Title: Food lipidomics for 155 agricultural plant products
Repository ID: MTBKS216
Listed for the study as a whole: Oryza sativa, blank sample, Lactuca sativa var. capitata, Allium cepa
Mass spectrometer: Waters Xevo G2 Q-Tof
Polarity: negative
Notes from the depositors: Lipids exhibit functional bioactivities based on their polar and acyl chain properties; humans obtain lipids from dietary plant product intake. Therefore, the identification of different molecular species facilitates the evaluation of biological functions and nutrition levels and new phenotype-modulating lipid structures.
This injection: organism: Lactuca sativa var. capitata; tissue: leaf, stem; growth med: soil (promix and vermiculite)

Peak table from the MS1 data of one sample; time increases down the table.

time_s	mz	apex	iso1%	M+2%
485	106.0417	3.2e2	-	-
485	754.4152	1.5e2	-	-
485	127.0510	1.6e2	-	-
485	997.8122	1.6e2	-	-
486	694.4545	5.9e2	-	-
486	693.4460	6.4e2	-	-
486	696.4749	3.6e2	-	-
486	144.8841	3.0e2	-	-
486	197.8085	3.1e2	-	-
486	672.4581	2.3e2	-	-
486	199.8051	2.1e2	-	-
487	691.4333	3.2e2	-	-
487	939.5536	2.0e2	-	-
487	195.8099	4.2e2	-	-
487	937.5262	4.0e2	-	-
487	748.6147	2.8e2	-	-
487	134.0380	1.6e2	-	-
487	137.0081	1.5e2	-	-
488	692.4512	1.7e2	-	-
488	123.0564	1.7e2	-	-
488	769.4307	1.6e2	-	-
488	802.5350	2.7e2	-	-
488	142.8826	2.6e2	-	-
488	324.7194	2.5e2	-	-
488	231.9320	1.6e2	-	-
488	697.4792	3.4e2	-	-
488	756.4425	1.8e2	-	-
488	160.8401	1.6e2	-	-
489	144.8800	3.2e2	-	-
489	121.0424	1.5e2	-	-
489	696.4656	5.4e2	-	-
489	257.8166	2.0e2	-	-
489	485.2791	1.6e2	-	-
490	320.7166	2.9e2	-	-
490	125.0308	2.4e2	-	-
490	124.0497	2.3e2	-	-
490	985.8174	2.1e2	-	-
490	195.8120	5.6e2	-	-
490	938.5299	5.0e2	22	-
490	134.0346	2.3e2	-	-
490	1050.8646	1.9e2	-	-
490	106.0379	1.6e2	-	-
490	219.8458	2.2e2	-	-
491	669.4491	5.1e2	-	-
491	590.6058	3.7e2	-	-
491	1039.8334	1.8e2	-	-
491	139.0067	1.5e2	-	-
491	696.4751	3.5e2	-	-
492	793.4410	1.8e2	-	-
492	322.7094	1.8e2	-	-
492	698.4676	2.6e2	-	-
492	870.6274	2.1e2	-	-
492	127.0532	1.9e2	-	-
493	756.4368	4.1e2	-	-
493	195.8127	4.0e2	-	-
493	106.0414	2.7e2	-	-
493	692.4357	1.9e2	-	-
493	670.4467	1.6e2	-	-
493	221.8414	1.6e2	-	-
493	216.9123	1.9e2	-	-
493	697.4844	2.0e2	-	-
493	182.8380	1.9e2	-	-
494	219.8446	3.1e2	-	-
494	144.8862	2.1e2	-	-
494	870.6113	2.9e2	-	-
494	938.5316	1.8e2	-	-
494	320.7140	2.1e2	-	-
495	180.8424	6.6e2	-	-
495	144.8823	2.8e2	-	-
495	671.4618	6.7e2	-	-
495	199.8010	3.9e2	-	-
496	697.4789	3.5e2	-	-
496	123.0551	3.1e2	-	-
496	691.4262	2.5e2	-	-
496	670.4636	2.0e2	-	-
496	139.0061	1.7e2	-	-
496	142.8770	2.1e2	-	-
496	160.8455	5.7e2	-	-
496	148.0529	2.7e2	-	-
496	485.2916	2.1e2	-	-
497	195.8085	5.2e2	-	-
497	320.7183	2.6e2	-	-
497	696.4634	4.8e2	-	-
497	197.8080	4.7e2	-	-
497	255.8143	1.6e2	-	-
497	756.4324	1.5e2	-	-
498	142.8825	3.1e2	-	-
498	322.7127	2.1e2	-	-
498	564.5724	1.6e2	-	-
498	199.8058	2.4e2	-	-
498	683.6287	3.4e2	-	-
498	181.9400	2.0e2	-	-
499	696.4745	3.9e2	-	-
499	124.0498	1.9e2	-	-
499	563.5797	5.4e2	-	-
499	1108.8692	2.4e2	-	-
499	127.0490	1.7e2	-	-
499	691.4254	2.2e2	-	-
499	146.9648	1.7e2	-	-
499	136.0504	1.7e2	-	-
500	123.0549	3.5e2	-	-
500	729.4312	1.8e2	-	-
500	195.8126	4.0e2	-	-
500	938.5307	3.1e2	-	-
500	197.8090	4.0e2	-	-
500	320.7136	2.8e2	-	-
500	146.9681	1.5e2	-	-
501	937.5414	3.8e2	-	-
501	694.4645	3.4e2	-	-
501	134.0356	2.7e2	-	-
502	673.4734	2.6e2	-	-
502	1011.8150	2.1e2	-	-
502	756.4243	2.0e2	-	-
503	123.0553	4.2e2	-	-
503	148.0515	1.7e2	-	-
503	672.4905	2.3e2	-	-
503	197.8093	3.4e2	-	-
503	144.8759	3.0e2	-	-
503	791.4218	2.2e2	-	-
503	137.0085	1.8e2	-	-
503	320.7188	2.1e2	-	-
503	1109.8844	2.1e2	-	-
503	318.7274	1.5e2	-	-
504	1021.8210	4.2e2	-	-
504	195.8106	3.0e2	-	-
504	1000.8267	2.0e2	-	-
504	136.0521	2.1e2	-	-
504	683.6384	4.5e2	-	-
504	485.2842	3.2e2	-	-
504	127.0502	1.9e2	-	-
505	1022.8241	2.3e2	66	-
505	951.5072	2.7e2	-	-
505	669.4473	6.5e2	-	-
505	187.9426	1.4e2	-	-
506	142.8833	5.2e2	-	-
506	673.4649	1.8e2	-	-
506	195.8135	3.0e2	-	-
506	219.8477	2.4e2	-	-
506	673.4751	3.0e2	-	-
506	121.0447	1.7e2	-	-
506	1011.7759	3.5e2	-	-
507	952.5172	2.9e2	-	-
507	691.4607	3.5e2	-	-
507	123.0562	1.7e2	-	-
507	430.6295	3.3e2	-	-
508	938.5361	2.8e2	-	-
508	197.8049	3.0e2	-	-
508	221.8478	2.4e2	-	-
508	106.0396	1.7e2	-	-
508	672.4642	3.6e2	-	-
508	780.4433	1.9e2	-	-
508	219.8470	1.8e2	-	-
509	124.0539	2.5e2	-	-
509	870.6077	2.2e2	-	-
509	756.4552	3.6e2	-	-
509	322.7060	2.2e2	-	-
509	485.2781	3.0e2	-	-
510	694.4573	5.4e2	-	-
510	195.8150	4.1e2	-	-
510	144.8837	3.5e2	-	-
510	739.4653	1.6e2	-	-
510	322.7171	4.1e2	-	-
510	146.8815	2.0e2	-	-
510	194.0794	1.6e2	-	-
510	195.8108	4.1e2	-	-
510	320.7134	3.6e2	-	-
510	216.9121	2.4e2	-	-
511	669.4451	3.5e2	-	-
511	769.4442	2.5e2	-	-
511	142.8777	2.3e2	-	-
511	139.0081	2.0e2	-	-
511	127.0536	2.4e2	-	-
511	142.8838	2.1e2	-	-
511	951.5154	1.8e2	88	-
511	842.5923	1.6e2	-	-
512	670.4493	2.1e2	-	-
512	940.5357	1.6e2	-	-
512	123.0597	1.8e2	-	-
512	106.0408	1.7e2	-	-
512	134.0380	1.6e2	-	-
513	696.4624	4.0e2	-	-
513	794.4488	2.4e2	-	-
513	691.4268	2.2e2	-	-
513	123.0498	1.9e2	-	-
513	793.4320	1.6e2	-	-
514	124.0531	2.9e2	-	-
514	146.9686	2.3e2	-	-
514	125.0351	1.5e2	-	-
514	322.7115	3.0e2	-	-
514	123.0569	2.4e2	-	-
514	106.0380	1.7e2	-	-
515	937.5493	2.0e2	-	-
515	830.7223	4.4e2	-	-
515	697.4702	2.8e2	-	-
515	485.2805	1.9e2	-	-
515	670.4554	2.2e2	-	-
515	199.8028	1.9e2	-	-
516	318.7129	3.3e2	-	-
516	282.9104	1.7e2	-	-
516	758.4614	1.8e2	-	-
